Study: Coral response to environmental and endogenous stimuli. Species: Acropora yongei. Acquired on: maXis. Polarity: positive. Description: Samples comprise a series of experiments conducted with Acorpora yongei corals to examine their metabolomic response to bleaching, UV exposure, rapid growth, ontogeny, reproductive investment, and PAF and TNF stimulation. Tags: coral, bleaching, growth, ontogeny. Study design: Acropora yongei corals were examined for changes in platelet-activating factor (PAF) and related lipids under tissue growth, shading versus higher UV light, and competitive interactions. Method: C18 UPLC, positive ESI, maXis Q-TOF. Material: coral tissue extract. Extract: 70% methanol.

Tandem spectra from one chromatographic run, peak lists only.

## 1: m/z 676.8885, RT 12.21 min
89.1007 (13), 140.9594 (13), 158.9653 (29), 200.9519 (100), 226.9493 (37), 265.9662 (17), 267.1172 (14), 268.9448 (22), 270.9821 (38), 275.2347 (13), 291.1479 (11), 305.9538 (12), 308.1823 (11), 311.9284 (14), 317.1096 (13), 336.9312 (52), 379.9182 (14), 393.2982 (13), 402.9833 (13), 405.9152 (18), 407.2814 (12), 410.9930 (12), 411.2794 (14), 423.1040 (14), 430.9200 (13), 437.1909 (13), 537.3800 (12), 543.3896 (16), 547.8337 (12), 583.8601 (17), 597.4706 (13), 603.7281 (14), 606.2834 (13), 612.8478 (13), 619.2991 (15), 674.5884 (13)

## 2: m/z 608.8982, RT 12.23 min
109.1015 (11), 111.0077 (12), 132.9881 (8), 135.0053 (8), 158.9654 (21), 200.9518 (100), 201.9602 (20), 202.8946 (6), 202.9570 (10), 216.9200 (10), 226.9495 (33), 227.9461 (7), 242.9348 (8), 243.9409 (10), 252.1495 (6), 268.9331 (20), 269.0363 (10), 270.9804 (25), 281.0462 (13), 336.9290 (29), 337.0104 (9), 344.1428 (10), 362.9258 (10), 367.2684 (7), 378.9312 (7), 383.1851 (11), 401.9411 (8), 471.2827 (8), 498.9032 (9), 543.1157 (6), 566.4017 (9), 605.4015 (7), 605.8765 (8), 606.3616 (9), 606.8861 (13), 607.3885 (14)

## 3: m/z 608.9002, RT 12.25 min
129.9827 (7), 132.9847 (5), 140.9661 (5), 158.9576 (7), 174.9542 (10), 200.9510 (100), 201.9507 (8), 202.9622 (8), 226.9492 (11), 242.9312 (7), 265.9593 (7), 270.9390 (7), 270.9754 (9), 271.9882 (5), 276.9238 (5), 294.9409 (7), 299.0409 (5), 309.1361 (6), 336.9210 (12), 340.9156 (5), 363.1716 (5), 396.2986 (6), 404.9110 (6), 405.1546 (9), 407.0877 (8), 407.2323 (7), 459.3390 (5), 475.3213 (5), 514.8867 (8), 540.8629 (9), 542.8411 (6), 544.2191 (6), 571.3847 (5), 594.5783 (6), 606.4130 (6), 607.3388 (7)

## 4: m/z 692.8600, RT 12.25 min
123.0428 (17), 135.0032 (15), 158.9653 (22), 179.0661 (13), 216.9246 (24), 226.9522 (100), 243.9373 (13), 265.9631 (18), 294.9470 (40), 296.9830 (12), 336.9318 (28), 352.9017 (26), 354.8956 (17), 355.9112 (12), 358.3897 (13), 404.9069 (29), 411.8720 (15), 420.8859 (13), 430.9232 (15), 462.8560 (17), 474.8918 (13), 479.3301 (12), 483.2639 (14), 488.8692 (23), 489.8928 (12), 550.8831 (12), 558.8383 (14), 570.8568 (13), 608.8641 (14), 614.8434 (12), 663.4066 (18), 664.4373 (16), 684.8082 (14), 689.4773 (13), 690.4758 (12), 690.5228 (12)

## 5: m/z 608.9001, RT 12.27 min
137.1245 (16), 158.9612 (11), 200.9522 (51), 201.9569 (24), 218.9646 (13), 226.9494 (34), 265.1490 (10), 268.9313 (13), 269.0031 (14), 270.9789 (13), 336.9239 (100), 337.9529 (15), 338.9451 (15), 361.2587 (12), 362.9218 (10), 365.3061 (13), 378.9458 (10), 404.9090 (45), 404.9352 (25), 405.9080 (12), 406.2368 (16), 406.9471 (13), 426.9597 (12), 434.4477 (10), 455.3552 (12), 472.9075 (14), 473.8341 (11), 475.0695 (10), 495.2415 (11), 497.3962 (12), 540.8883 (12), 543.2861 (13), 566.8742 (18), 583.8586 (13), 605.4246 (10), 606.3914 (14)

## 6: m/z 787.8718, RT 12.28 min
129.9906 (16), 135.0096 (22), 153.0553 (16), 158.9651 (18), 175.0357 (23), 190.9234 (19), 226.9520 (100), 228.9502 (20), 243.9430 (31), 245.1634 (17), 270.9716 (20), 281.9338 (19), 310.9225 (18), 311.9298 (33), 326.9151 (19), 336.9241 (22), 362.9169 (16), 378.9188 (60), 379.9289 (27), 380.9505 (23), 382.8531 (18), 406.0844 (25), 409.1985 (19), 443.2820 (20), 447.8976 (26), 459.8935 (17), 472.9334 (16), 498.9052 (16), 502.8661 (19), 515.8680 (17), 535.9863 (18), 599.8813 (21), 604.8713 (16), 624.8469 (16), 638.8539 (19), 784.5950 (16)

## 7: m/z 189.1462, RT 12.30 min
91.0555 (5), 121.0750 (10), 131.0707 (8), 133.1041 (9), 134.0950 (100), 135.1014 (11), 136.0756 (5), 136.1081 (7), 147.0970 (6), 148.1101 (8), 148.8303 (6), 149.1189 (36), 150.1224 (7), 150.8841 (4), 157.0925 (8), 158.0893 (6), 159.0893 (8), 160.0824 (11), 160.1202 (8), 161.1190 (8), 174.1165 (26), 175.1175 (7), 176.0906 (7)

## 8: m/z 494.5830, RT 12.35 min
136.0045 (49), 158.9589 (56), 173.8642 (30), 195.0963 (73), 202.9601 (54), 226.9483 (100), 243.9409 (48), 291.1850 (51), 357.1588 (63), 359.1437 (52), 362.0233 (62), 409.2788 (55), 410.2820 (61), 417.2935 (38), 456.3746 (60), 478.5107 (55), 489.6630 (21), 492.2780 (50), 492.3177 (51)

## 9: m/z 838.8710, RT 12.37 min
158.9656 (13), 176.9856 (10), 226.9502 (73), 227.9589 (8), 228.9576 (12), 242.9200 (11), 265.9578 (9), 272.9848 (8), 284.9068 (10), 294.9357 (29), 319.1474 (10), 362.9225 (100), 379.2762 (10), 379.9160 (11), 398.1875 (14), 403.1950 (10), 427.8287 (10), 430.9068 (69), 431.0662 (10), 431.9098 (12), 433.9509 (11), 498.8946 (29), 505.8747 (10), 509.2689 (9), 519.8732 (11), 531.8940 (9), 554.6688 (9), 566.8895 (23), 567.8701 (9), 636.8988 (10), 638.9647 (11), 702.8512 (15), 778.7800 (10), 779.6744 (9), 826.9662 (9), 827.2180 (12)

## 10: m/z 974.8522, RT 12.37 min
158.9660 (13), 174.9344 (16), 226.9501 (70), 243.9354 (23), 265.9643 (25), 294.9429 (12), 295.9459 (18), 301.0932 (12), 327.1250 (21), 336.9340 (14), 362.9269 (64), 363.9296 (26), 422.8623 (13), 423.8902 (13), 430.9124 (100), 431.8952 (17), 439.9455 (11), 465.2661 (11), 495.8447 (11), 498.8981 (45), 519.9412 (14), 566.8840 (70), 567.8783 (12), 570.9664 (12), 571.3993 (11), 634.8771 (27), 636.8034 (13), 650.8516 (11), 702.8591 (11), 702.8737 (23), 734.8537 (11), 770.8749 (12), 791.7518 (12), 838.7747 (12), 839.8702 (13), 914.7633 (11)

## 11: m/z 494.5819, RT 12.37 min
158.9615 (42), 193.0867 (61), 203.1024 (37), 205.1183 (77), 226.9493 (100), 227.9679 (86), 253.1023 (78), 257.2638 (52), 270.9827 (63), 272.9092 (53), 291.1110 (47), 293.1758 (56), 295.1418 (41), 308.2001 (49), 318.8026 (37), 324.3199 (52), 331.1543 (59), 348.1716 (30), 357.1498 (46), 360.1636 (48), 360.8816 (51), 362.0053 (59), 373.1272 (49), 381.2874 (51), 393.1837 (57), 408.7849 (29), 440.2586 (37), 450.2573 (84), 479.1652 (43), 491.5686 (24), 491.6878 (27), 492.1027 (42)

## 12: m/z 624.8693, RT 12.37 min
107.9622 (16), 110.0316 (15), 150.1260 (13), 158.9604 (24), 200.9473 (20), 201.0147 (23), 216.9213 (33), 217.0266 (15), 218.9288 (16), 226.9500 (100), 230.9221 (13), 233.9137 (16), 239.9668 (14), 266.9746 (10), 276.9250 (14), 283.1426 (14), 286.9832 (10), 294.9333 (33), 294.9880 (13), 330.8972 (13), 335.0371 (18), 336.9110 (13), 351.1264 (14), 352.8903 (13), 354.8879 (10), 357.1335 (10), 362.9213 (13), 410.8355 (13), 428.9697 (17), 457.3329 (14), 473.9041 (14), 557.5410 (14), 559.5352 (15), 565.2884 (11), 621.5186 (12), 622.3772 (13)

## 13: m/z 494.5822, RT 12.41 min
108.0597 (54), 137.0563 (42), 156.9844 (40), 158.9691 (64), 166.0561 (34), 211.0874 (57), 217.0477 (41), 219.9128 (51), 220.0014 (30), 225.1079 (53), 226.9520 (100), 242.2852 (54), 251.1217 (52), 260.8906 (19), 283.0998 (58), 305.2071 (63), 332.8741 (45), 341.1931 (65), 357.1682 (30), 358.1585 (49), 364.0159 (33), 366.1949 (36), 372.2061 (58), 427.2332 (68), 429.2141 (69), 457.3299 (30), 492.3026 (46), 492.4219 (46)

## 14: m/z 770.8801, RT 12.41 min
90.9796 (6), 138.1332 (4), 158.9640 (15), 216.9141 (6), 221.1139 (6), 226.9509 (100), 227.9549 (8), 265.9730 (5), 294.9405 (34), 318.1731 (4), 335.9549 (6), 336.9288 (4), 344.8663 (4), 362.9271 (46), 363.9838 (6), 364.9305 (5), 375.9650 (6), 383.8978 (6), 385.9398 (5), 401.2187 (4), 430.9125 (28), 431.9194 (5), 432.0744 (5), 432.9111 (13), 448.9023 (5), 472.8992 (7), 498.9012 (8), 508.2317 (5), 516.9865 (5), 517.8964 (5), 525.5057 (4), 537.9097 (5), 605.8120 (4), 629.4525 (4), 638.8493 (5), 698.8055 (5)

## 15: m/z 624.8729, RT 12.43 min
90.9758 (16), 129.9884 (22), 132.9847 (20), 135.0028 (15), 158.9614 (22), 175.0991 (22), 193.0827 (21), 200.0863 (18), 200.9550 (59), 216.9216 (89), 218.9206 (15), 226.9502 (100), 228.9414 (21), 243.9374 (22), 252.9651 (19), 265.1589 (17), 265.9632 (16), 268.9347 (15), 294.9392 (18), 295.9894 (22), 301.9044 (25), 309.1397 (26), 336.9227 (23), 339.2092 (19), 340.3464 (24), 341.3752 (18), 352.9029 (19), 355.8889 (25), 365.3025 (22), 421.9006 (18), 430.9127 (16), 443.1567 (18), 455.0923 (24), 622.3476 (18), 623.2614 (16), 623.3359 (18)

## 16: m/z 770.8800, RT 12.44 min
158.9692 (19), 205.0807 (7), 214.9874 (7), 225.1576 (11), 226.9516 (73), 227.9554 (7), 270.9726 (8), 294.9359 (34), 333.9525 (9), 336.9180 (6), 362.9265 (79), 394.9026 (10), 404.9156 (8), 430.9145 (100), 431.9093 (16), 432.9175 (9), 434.2543 (7), 466.2247 (8), 498.9024 (58), 499.9130 (10), 500.9173 (6), 540.8785 (16), 566.8146 (7), 566.8922 (28), 567.8781 (13), 570.8547 (8), 635.8953 (6), 636.4438 (8), 638.8762 (8), 640.9957 (7), 647.5880 (7), 655.0542 (6), 664.9218 (7), 703.8833 (6), 706.8587 (6), 736.8431 (6)

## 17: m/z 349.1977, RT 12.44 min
107.0698 (68), 163.1111 (63), 199.1000 (100), 205.1234 (57), 205.1576 (66), 215.1420 (77), 216.0421 (58), 218.0417 (86), 218.1886 (57), 240.0465 (54), 278.1780 (48), 281.1634 (34), 291.1618 (69), 301.2071 (43)

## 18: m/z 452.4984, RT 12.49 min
109.0992 (62), 116.0519 (78), 123.9384 (47), 158.9637 (52), 191.0608 (64), 200.1903 (66), 205.0201 (66), 216.9197 (49), 228.2298 (100), 240.0580 (19), 253.1010 (65), 291.1878 (28), 384.3030 (31), 384.3810 (42), 385.1729 (49), 390.2403 (63), 391.2946 (59), 393.2181 (59), 421.1810 (24), 450.2985 (59)

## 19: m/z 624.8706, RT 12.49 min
135.0004 (10), 150.1271 (12), 158.9636 (12), 200.9555 (37), 216.9245 (57), 217.9233 (14), 218.9200 (31), 221.0900 (16), 226.9507 (100), 227.9521 (13), 253.1390 (16), 255.1663 (15), 265.1716 (15), 270.9846 (20), 294.9421 (20), 312.2896 (16), 313.1272 (14), 325.2080 (12), 340.3571 (16), 352.8871 (13), 353.1119 (13), 353.9164 (21), 354.8943 (10), 362.9325 (13), 365.0701 (12), 366.8976 (15), 408.8924 (16), 424.8731 (16), 430.9577 (12), 479.8834 (13), 539.3456 (15), 544.8224 (11), 605.5223 (15), 621.3940 (11), 622.3767 (15), 623.3643 (13)

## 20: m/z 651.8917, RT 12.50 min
140.9566 (11), 158.9607 (21), 174.9514 (15), 175.9532 (10), 223.0920 (14), 224.1097 (15), 226.9495 (100), 242.9621 (12), 243.9417 (43), 245.9804 (14), 266.8432 (9), 270.9748 (11), 283.1279 (21), 294.9381 (17), 311.9196 (14), 313.9871 (17), 315.0318 (12), 336.9222 (13), 362.9362 (10), 378.9161 (23), 380.9435 (10), 381.9968 (12), 393.3089 (12), 394.8813 (9), 396.8849 (9), 401.9361 (10), 422.8695 (12), 445.0561 (12), 446.8923 (11), 447.8988 (10), 502.8838 (11), 546.8590 (12), 584.3154 (14), 589.8511 (14), 608.8521 (9), 650.3892 (15)

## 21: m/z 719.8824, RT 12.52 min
132.9799 (10), 158.9657 (16), 200.9496 (16), 226.9511 (100), 228.9982 (10), 242.9286 (13), 243.9389 (18), 244.9638 (11), 294.9299 (21), 303.0980 (12), 309.0132 (12), 310.9230 (12), 311.9253 (24), 337.1006 (12), 337.9196 (14), 362.9280 (15), 378.9116 (10), 379.9131 (13), 381.1374 (13), 383.1877 (12), 384.8452 (15), 398.8853 (12), 404.9258 (10), 430.9214 (16), 447.9108 (12), 455.2273 (11), 472.9070 (12), 490.1080 (10), 494.5990 (14), 495.5776 (13), 498.9237 (13), 576.5093 (13), 604.8560 (13), 608.9204 (14), 626.8477 (11), 717.5361 (12)

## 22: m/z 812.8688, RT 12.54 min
135.0994 (16), 150.1242 (100), 151.1330 (14), 216.9191 (18), 226.9517 (53), 243.9488 (13), 270.9740 (16), 294.9380 (23), 307.9639 (14), 336.9228 (12), 352.9015 (15), 362.9124 (15), 362.9405 (19), 363.9216 (18), 397.0899 (14), 401.0616 (13), 401.2250 (17), 404.9143 (25), 405.9628 (16), 472.9008 (30), 473.9111 (22), 474.9335 (12), 540.8925 (25), 542.9643 (16), 558.8599 (14), 562.9935 (14), 583.8856 (14), 605.8879 (19), 608.8697 (33), 608.9436 (17), 651.8600 (17), 676.8397 (13), 676.8721 (18), 696.3953 (15), 704.8658 (13), 767.1198 (13)

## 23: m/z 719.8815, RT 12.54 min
135.0019 (18), 137.0635 (25), 158.9626 (38), 226.9506 (100), 242.9226 (30), 243.9444 (33), 244.9757 (23), 265.9687 (19), 294.9425 (15), 295.1499 (17), 310.9349 (20), 316.8739 (16), 336.9208 (18), 362.9341 (33), 369.1606 (16), 378.9346 (38), 380.9773 (17), 386.2511 (15), 393.2958 (22), 397.2684 (15), 442.1793 (19), 446.8830 (16), 447.9004 (17), 465.9165 (18), 497.8430 (16), 503.2081 (19), 515.8989 (15), 521.8523 (21), 522.5833 (20), 585.1847 (17), 599.8677 (20), 601.1844 (16), 608.8699 (17), 622.9509 (16), 649.5077 (19), 685.4360 (16)

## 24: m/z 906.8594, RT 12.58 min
127.1358 (12), 158.9609 (12), 226.9519 (74), 226.9881 (14), 294.9396 (28), 296.9446 (8), 300.0771 (8), 353.9233 (11), 362.9259 (51), 363.9297 (10), 418.9247 (15), 420.8904 (10), 421.2375 (10), 430.9119 (100), 431.9195 (10), 432.9424 (8), 464.1232 (11), 472.9065 (10), 472.9498 (14), 488.8747 (9), 498.9002 (44), 499.8923 (14), 500.8900 (10), 566.8945 (26), 567.8726 (12), 575.0333 (9), 634.8534 (11), 634.8668 (8), 634.8850 (14), 658.8151 (9), 702.8445 (10), 770.8737 (9), 802.6010 (9), 815.8768 (10), 838.8616 (11), 902.6978 (9)

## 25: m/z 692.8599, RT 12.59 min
158.9636 (50), 190.0879 (14), 200.9563 (12), 214.9628 (10), 216.9231 (24), 218.9156 (13), 226.9486 (100), 242.9183 (12), 283.0906 (11), 294.9412 (16), 340.9405 (16), 342.8762 (10), 347.0048 (10), 352.8944 (16), 353.9153 (12), 354.8950 (27), 355.0211 (12), 362.9151 (23), 371.1789 (14), 410.8499 (14), 416.9962 (12), 420.8790 (13), 421.9076 (14), 422.9179 (18), 423.0489 (16), 437.8841 (10), 447.9023 (14), 449.4072 (11), 488.8615 (15), 502.8562 (12), 514.0931 (14), 541.1533 (11), 547.8452 (13), 565.2679 (10), 621.8892 (12), 690.4586 (14)

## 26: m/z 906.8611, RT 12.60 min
132.9866 (10), 153.0647 (13), 158.9655 (13), 226.9506 (90), 227.9510 (11), 228.9587 (13), 235.0882 (12), 243.9491 (9), 244.9167 (10), 244.9759 (10), 265.9721 (13), 284.9889 (12), 294.9279 (9), 326.8856 (10), 345.8748 (13), 362.9233 (77), 363.9349 (13), 364.9269 (10), 404.9132 (13), 412.8489 (12), 416.0415 (9), 430.0030 (10), 430.9121 (100), 431.3370 (11), 431.9217 (18), 433.0043 (10), 434.9736 (12), 498.9005 (53), 500.9165 (11), 566.8868 (14), 634.8990 (15), 753.7518 (14), 770.8291 (11), 770.8758 (9), 793.7675 (11), 896.7040 (11)

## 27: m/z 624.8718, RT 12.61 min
107.9689 (14), 120.9848 (11), 134.9978 (14), 158.9621 (22), 200.9509 (60), 214.1349 (12), 216.9233 (100), 218.9226 (25), 226.9497 (100), 227.9480 (12), 234.9326 (11), 248.9384 (14), 249.1582 (12), 284.9687 (17), 285.0090 (13), 287.0251 (12), 294.1663 (13), 294.9418 (13), 298.9162 (13), 309.8985 (11), 313.2956 (16), 332.2035 (11), 351.0648 (19), 352.8929 (15), 354.8859 (14), 359.3690 (13), 414.8448 (15), 420.8891 (12), 434.9653 (14), 436.9225 (16), 463.2145 (12), 465.0067 (12), 475.9233 (14), 557.2102 (17), 558.4558 (12), 621.4523 (12)

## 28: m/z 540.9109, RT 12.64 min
132.9843 (14), 158.9633 (8), 174.9378 (12), 193.0903 (13), 198.9780 (5), 200.9508 (100), 201.9500 (14), 205.8610 (5), 218.9198 (10), 226.9500 (33), 251.1222 (6), 251.1695 (10), 265.1094 (8), 266.9824 (6), 289.1632 (12), 312.2888 (8), 319.1524 (12), 336.9319 (7), 497.4303 (5), 498.2918 (11), 524.4642 (6), 538.2770 (8), 538.5818 (10)

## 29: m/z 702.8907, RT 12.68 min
158.9621 (32), 159.9707 (5), 175.9550 (4), 200.9501 (5), 218.9259 (6), 226.9503 (100), 227.7972 (4), 227.9534 (6), 228.9507 (5), 229.2413 (5), 246.0074 (4), 290.2567 (4), 294.9387 (10), 295.9568 (4), 311.9295 (4), 317.0504 (4), 354.8963 (7), 362.9238 (25), 363.9307 (4), 366.1339 (5), 367.0674 (4), 378.9167 (4), 430.9130 (20), 433.2599 (4), 435.8902 (4), 446.9074 (6), 462.8793 (5), 505.3122 (4), 564.3675 (5), 566.8801 (5), 566.9187 (5), 572.8859 (6), 634.5571 (4), 635.8762 (4), 637.5535 (4), 699.4725 (6)

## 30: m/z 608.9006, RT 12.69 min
90.9734 (8), 129.9861 (24), 135.0022 (10), 155.0801 (8), 158.9612 (26), 160.0865 (10), 189.0078 (8), 200.9510 (100), 201.9491 (11), 216.9333 (8), 226.9461 (8), 234.1517 (8), 239.1296 (7), 243.9435 (11), 268.9518 (13), 270.9716 (9), 277.1410 (9), 294.9443 (6), 336.9275 (22), 337.9073 (7), 349.1461 (12), 358.8438 (9), 362.9226 (8), 365.2585 (11), 367.1819 (7), 379.9114 (10), 381.0426 (8), 473.2384 (8), 477.1559 (8), 520.8141 (11), 548.4399 (8), 591.2750 (8), 593.2802 (7), 605.3872 (8), 606.8865 (9), 607.3802 (8)

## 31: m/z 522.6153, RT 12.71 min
92.9762 (40), 140.9570 (36), 158.9623 (55), 165.1558 (54), 167.1799 (41), 191.9316 (24), 192.0364 (45), 216.9174 (35), 217.9327 (36), 226.9467 (44), 238.1169 (66), 249.1814 (39), 249.9077 (41), 270.3156 (66), 292.1437 (48), 298.9177 (47), 327.2255 (35), 329.2013 (53), 353.1914 (47), 385.1667 (100), 386.1829 (52), 393.2350 (61), 403.2430 (33), 433.2673 (40), 475.9082 (27), 480.8268 (27), 485.7751 (22), 492.2621 (31), 498.2500 (41), 499.2812 (28), 520.3867 (46), 520.4957 (53), 521.1133 (27)

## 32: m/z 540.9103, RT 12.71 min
129.9898 (23), 135.0018 (36), 135.8785 (4), 150.1324 (10), 156.1413 (10), 158.9609 (15), 175.9616 (8), 198.9509 (9), 200.9529 (100), 202.2092 (5), 202.9343 (4), 226.9528 (20), 242.9193 (9), 243.9422 (12), 254.0492 (7), 265.9669 (10), 268.9541 (10), 271.0575 (7), 291.0562 (8), 311.1239 (9), 313.2866 (8), 336.9301 (7), 353.2213 (9), 358.8692 (12), 366.3651 (9), 372.2434 (14), 374.9091 (9), 378.9080 (4), 421.2924 (9), 427.0512 (9), 483.4313 (6), 496.4525 (5), 499.7571 (4), 538.3353 (9), 538.5616 (13), 539.2870 (7)

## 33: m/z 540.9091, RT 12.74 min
129.9843 (11), 134.9985 (14), 151.1315 (12), 158.9669 (29), 160.9729 (10), 180.1148 (20), 189.0504 (19), 200.9517 (100), 206.0079 (14), 226.2547 (12), 226.9499 (25), 227.0217 (12), 254.1287 (12), 265.9638 (19), 268.9386 (13), 270.9757 (17), 283.3197 (10), 289.9031 (8), 304.1603 (12), 307.1526 (14), 318.9517 (14), 320.8703 (8), 329.2484 (22), 336.9412 (7), 337.2920 (6), 379.2530 (11), 386.8757 (10), 405.1357 (13), 421.1293 (11), 479.5362 (12), 480.3646 (11), 492.5538 (19), 514.8991 (9), 537.6201 (5), 539.3569 (16)

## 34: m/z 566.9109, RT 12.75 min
90.9750 (15), 158.9626 (34), 159.9687 (5), 193.0823 (3), 226.9510 (100), 227.9602 (7), 228.9529 (4), 240.0638 (4), 282.2876 (5), 294.9400 (7), 393.2215 (3), 461.3578 (3), 480.5107 (3), 493.2320 (3), 522.3249 (4), 564.4119 (4)

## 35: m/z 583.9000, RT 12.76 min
107.9662 (29), 158.9666 (18), 166.0874 (18), 174.9328 (17), 175.0249 (6), 175.9507 (12), 176.9707 (10), 177.0449 (16), 189.0468 (12), 200.9538 (23), 216.9194 (7), 225.1086 (14), 226.9514 (100), 242.9183 (19), 243.9428 (19), 245.9551 (9), 246.0238 (11), 256.0760 (13), 259.1552 (7), 263.0625 (11), 265.1356 (10), 279.9752 (12), 294.9351 (8), 311.1437 (10), 312.8803 (14), 329.2396 (14), 344.8728 (7), 365.3511 (13), 380.9662 (10), 381.2848 (12), 393.2807 (10), 401.9276 (9), 404.9416 (15), 517.2567 (6), 522.2794 (8), 581.2877 (11)

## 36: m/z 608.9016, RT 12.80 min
135.0025 (12), 158.9650 (19), 200.9521 (84), 201.9604 (16), 226.9465 (58), 243.9432 (15), 251.1288 (14), 265.9584 (30), 266.9696 (16), 268.9463 (37), 268.9699 (13), 270.9778 (13), 271.9844 (17), 281.9433 (15), 293.0991 (13), 299.0162 (14), 308.1425 (16), 336.9243 (100), 336.9761 (12), 337.9266 (13), 338.9701 (15), 340.3125 (13), 362.9338 (18), 380.9429 (15), 402.9576 (12), 403.0334 (17), 404.9133 (45), 405.9072 (15), 430.9105 (21), 447.8896 (27), 472.9173 (13), 498.9189 (17), 570.3849 (15), 575.0906 (12), 605.4136 (19), 607.3987 (14)

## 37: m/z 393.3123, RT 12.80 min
158.9673 (100), 173.0191 (72), 174.1256 (57), 227.0296 (84), 227.9572 (49), 261.1518 (66), 291.2213 (51), 306.1544 (59), 322.2498 (74), 335.1920 (100), 377.1303 (74), 391.1798 (85)

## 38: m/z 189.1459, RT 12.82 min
106.9064 (12), 107.0711 (10), 121.0876 (12), 133.0599 (7), 134.0396 (11), 134.0959 (72), 134.1249 (12), 134.1433 (8), 134.1641 (6), 135.0987 (11), 135.8545 (5), 145.0662 (17), 145.0865 (21), 146.0950 (14), 148.0634 (6), 148.1125 (12), 149.1185 (100), 150.1246 (19), 158.0961 (14), 159.0899 (20), 160.1156 (17), 172.1116 (10), 173.1111 (17), 174.1158 (27), 175.1312 (5)

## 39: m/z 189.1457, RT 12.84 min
108.0803 (16), 121.0851 (15), 131.0562 (13), 132.0788 (15), 132.8989 (6), 134.0952 (100), 134.1407 (12), 135.0965 (12), 146.0864 (8), 147.1033 (9), 148.1115 (18), 149.1168 (51), 149.9093 (5), 150.1203 (19), 159.0958 (14), 160.1120 (14), 172.1040 (12), 173.1126 (18), 174.1025 (13), 174.1295 (16), 175.1374 (10), 176.1000 (10)

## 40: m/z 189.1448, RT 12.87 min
91.0490 (12), 106.0639 (7), 120.0796 (12), 132.0808 (8), 134.0947 (100), 134.1212 (12), 135.0988 (23), 135.1797 (3), 136.0511 (11), 145.0824 (8), 146.0861 (9), 148.1127 (22), 149.1190 (59), 150.1236 (21), 159.0991 (11), 160.1095 (16), 160.1565 (7), 163.1423 (7), 172.1037 (23), 173.0992 (11), 174.1183 (17), 175.1133 (11)
